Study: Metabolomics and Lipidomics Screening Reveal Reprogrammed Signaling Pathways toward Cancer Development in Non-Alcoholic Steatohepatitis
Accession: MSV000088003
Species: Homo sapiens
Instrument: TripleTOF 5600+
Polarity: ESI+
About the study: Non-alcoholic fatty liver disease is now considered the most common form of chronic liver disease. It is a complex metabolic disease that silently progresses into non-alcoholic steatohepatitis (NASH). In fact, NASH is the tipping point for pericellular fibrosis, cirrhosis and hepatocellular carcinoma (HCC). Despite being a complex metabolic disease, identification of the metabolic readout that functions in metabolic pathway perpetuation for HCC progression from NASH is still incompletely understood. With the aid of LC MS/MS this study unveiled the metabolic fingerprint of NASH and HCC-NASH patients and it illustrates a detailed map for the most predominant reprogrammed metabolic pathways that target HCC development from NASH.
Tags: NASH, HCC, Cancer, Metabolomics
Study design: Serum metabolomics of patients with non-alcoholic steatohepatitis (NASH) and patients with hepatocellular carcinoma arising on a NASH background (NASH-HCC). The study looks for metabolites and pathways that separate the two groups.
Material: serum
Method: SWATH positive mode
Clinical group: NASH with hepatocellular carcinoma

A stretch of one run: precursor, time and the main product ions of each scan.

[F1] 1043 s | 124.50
Top [above 50% of base peak]: m/z 118.0857
High [20-50%]: m/z 58.0645,59.0473,59.0723,73.0638,121.0243
Mid [5-20%]: m/z 61.0283,65.0379,72.0788,79.0528,91.0527,93.0558,109.0085,122.0975

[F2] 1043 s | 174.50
Top [above 50% of base peak]: m/z 135.0435,158.1554
High [20-50%]: m/z 79.0560,105.0676,107.0470,135.1176,149.0247,150.0205,151.0946,152.1440,162.1172,170.0969
Mid [5-20%]: m/z 121.0301,134.0845

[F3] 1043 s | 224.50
Top [above 50% of base peak]: m/z 149.0232,205.1579
High [20-50%]: m/z 73.0639,77.0357,91.0536,93.0678,133.1007,159.0648,165.0556,177.0549,177.1244,206.1606,217.1079,220.1781

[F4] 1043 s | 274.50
Top [above 50% of base peak]: m/z 149.0231
High [20-50%]: m/z 256.2990
Mid [5-20%]: m/z 150.0269,205.0864
Low [below 5%]: m/z 57.0698,121.0295,133.0981,201.0474,219.1704,223.1362,257.3041,270.3160

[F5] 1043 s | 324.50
Top [above 50% of base peak]: m/z 304.3019
High [20-50%]: m/z 305.3053
Mid [5-20%]: m/z 91.0543,212.2390,293.2109
Low [below 5%]: m/z 58.0656,112.8962,213.2409,277.2164,295.2297,305.2180,306.3073,311.2208,317.1165

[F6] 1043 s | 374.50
Top [above 50% of base peak]: m/z 85.0291,105.0704,149.0235,296.2952,351.2160,367.1926,369.1740
High [20-50%]: m/z 121.0644,249.1123,333.2781,365.2871,366.2949,367.2498,368.1918

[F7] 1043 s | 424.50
Top [above 50% of base peak]: m/z 105.0687,405.1470,407.1316
High [20-50%]: m/z 397.3074,406.1458,406.2743,415.3127
Mid [5-20%]: m/z 398.3106,403.2164,408.1359,408.3125,415.2333,416.3229,421.3287

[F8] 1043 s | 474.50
Top [above 50% of base peak]: m/z 184.0730
High [20-50%]: m/z 313.2752
Mid [5-20%]: m/z 104.1068,185.0779,314.2794,436.2844,445.1189,454.2923,455.2970
Low [below 5%]: m/z 124.9997,341.0191,429.0877,466.2980,467.1819

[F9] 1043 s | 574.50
Top [above 50% of base peak]: m/z 570.3556
High [20-50%]: m/z 184.0741,466.2962,558.2904,571.3535
Mid [5-20%]: m/z 104.1073,339.2912,550.6182,555.2394,559.2931,563.3245,568.3311,569.3310,572.3647

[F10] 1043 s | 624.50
Top [above 50% of base peak]: m/z 616.1787
High [20-50%]: m/z 608.3117,610.1841,611.1819,617.1802
Mid [5-20%]: m/z 221.0866,355.0693,534.2943,557.1631,609.3255,612.1782,614.1812,615.4492,618.1766

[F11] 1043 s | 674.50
Top [above 50% of base peak]: m/z 616.1767
High [20-50%]: m/z 617.1874,654.1403,664.4124
Mid [5-20%]: m/z 227.2009,534.2930,618.1812,651.3714,653.4326,657.3522,663.4231,665.4103,670.4340,672.1503

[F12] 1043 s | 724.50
Top [above 50% of base peak]: m/z 184.0703,703.5680
High [20-50%]: m/z 227.1987,616.1694,655.1330,656.1312,701.3666,701.5644,704.5773,705.3878,708.4006,710.3827,710.9529,719.4704

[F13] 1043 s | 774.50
Top [above 50% of base peak]: m/z 753.4758
High [20-50%]: m/z 184.0740,616.1941,754.4805,758.2231,768.5539
Mid [5-20%]: m/z 534.2936,752.6592,755.4859,759.2090,760.4081,767.5323,769.4586,771.4688

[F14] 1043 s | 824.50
Top [above 50% of base peak]: m/z 534.2996,818.3610,819.3607
High [20-50%]: m/z 530.1976,535.2944,616.1738,802.4126,807.5677,810.4760,811.3470,818.4960,818.5981,819.4839
Mid [5-20%]: m/z 821.3695

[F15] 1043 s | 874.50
Top [above 50% of base peak]: m/z 534.2974,616.1837
High [20-50%]: m/z 530.2054,580.5336,617.1918,620.4609,851.6583,855.0081,860.4271,861.6264,862.3925,864.2267,869.9198,872.4843

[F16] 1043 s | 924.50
Top [above 50% of base peak]: m/z 534.2897,912.4024,913.5317,922.5071
High [20-50%]: m/z 470.5683,616.1747,634.4039,692.3706,696.3738,770.2897,902.5733,906.2625,907.5681,922.0095

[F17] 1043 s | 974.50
Top [above 50% of base peak]: m/z 534.2906,961.9346,966.4050
High [20-50%]: m/z 518.3077,530.1937,535.3000,902.1865,904.2054,952.6435,959.5295,962.7258,968.3320,969.9451,970.1882

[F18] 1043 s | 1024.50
Top [above 50% of base peak]: m/z 534.2905,616.1703
High [20-50%]: m/z 530.2220,535.2959,608.2966,1003.5632,1008.0554,1010.0721,1013.0925,1013.5038,1014.5674,1018.3919,1019.3321,1022.7345

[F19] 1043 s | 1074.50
Top [above 50% of base peak]: m/z 534.3019,1055.1643
High [20-50%]: m/z 530.2029,535.2985,1055.3176,1058.4028,1058.5177,1060.5356,1061.8975,1064.4590,1065.5775,1066.3344,1067.5930,1071.4957

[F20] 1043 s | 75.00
Top [above 50% of base peak]: m/z 59.0481
High [20-50%]: m/z 53.0010,60.0469
Mid [5-20%]: m/z 53.0384,57.0341,61.0259,69.0420,70.0622,72.0796
Low [below 5%]: m/z 51.0222,55.0533,56.0472,60.0802

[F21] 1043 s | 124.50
Top [above 50% of base peak]: m/z 58.0655,118.0863
High [20-50%]: m/z 59.0499,65.0389
Mid [5-20%]: m/z 59.0729,72.0809,73.0661,79.0560,93.0543,108.0809,119.0905,121.0316,122.0699,122.0947

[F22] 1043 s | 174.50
Top [above 50% of base peak]: m/z 135.0449,149.0223,158.1542
High [20-50%]: m/z 105.0660,107.0493,130.0635,135.1040,144.0784,145.0687
Mid [5-20%]: m/z 133.0647,142.9960,149.1141,162.1152,163.1197

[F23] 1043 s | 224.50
Top [above 50% of base peak]: m/z 149.0223,205.1563
High [20-50%]: m/z 93.0663,115.0541,145.0996,159.0630,171.0968,177.0517,193.1608,207.1665,217.1065,219.1788,220.1785
Mid [5-20%]: m/z 191.1726

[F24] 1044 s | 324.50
Top [above 50% of base peak]: m/z 304.2984
High [20-50%]: m/z 305.3000
Mid [5-20%]: m/z 91.0534,212.2361,293.2123
Low [below 5%]: m/z 58.0646,112.8941,251.1963,275.1965,277.2147,279.2339,295.2231,306.3059,317.1150

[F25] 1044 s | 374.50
Top [above 50% of base peak]: m/z 105.0700,296.2933,351.2079,367.1877,369.1677
High [20-50%]: m/z 85.0286,121.0640,129.0544,149.0224,249.1100,355.0717,367.2407
Mid [5-20%]: m/z 112.8962,370.1870

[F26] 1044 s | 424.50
Top [above 50% of base peak]: m/z 105.0682,397.3087,405.1432,407.1352
High [20-50%]: m/z 179.1055,398.3114,403.2254,403.3223,406.1500,406.2665,408.1424,408.3186,415.3158,416.3202

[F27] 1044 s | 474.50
Top [above 50% of base peak]: m/z 184.0737
High [20-50%]: m/z 313.2764
Mid [5-20%]: m/z 104.1073,185.0773,436.2842,445.1205,454.2945,455.2940
Low [below 5%]: m/z 86.0970,124.9998,314.2776,341.0215,429.0919,466.3059

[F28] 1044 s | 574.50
Top [above 50% of base peak]: m/z 570.3558
High [20-50%]: m/z 184.0726,466.3003,558.2924,571.3557
Mid [5-20%]: m/z 339.2884,551.3171,552.3436,553.3409,559.3047,563.3143,567.1786,568.3406,569.3312

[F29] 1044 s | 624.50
Top [above 50% of base peak]: m/z 616.1732
High [20-50%]: m/z 355.0686,610.1772,611.1824,617.1761
Mid [5-20%]: m/z 356.0674,534.2910,557.1624,605.3507,608.3057,612.1831,614.1858,615.4359,618.1761

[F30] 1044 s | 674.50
Top [above 50% of base peak]: m/z 616.1776,617.1729
High [20-50%]: m/z 227.1981,534.3002,615.1868,654.1296,663.3901
Mid [5-20%]: m/z 429.0917,430.0832,610.1442,618.1837,653.4244,672.1626,672.4908
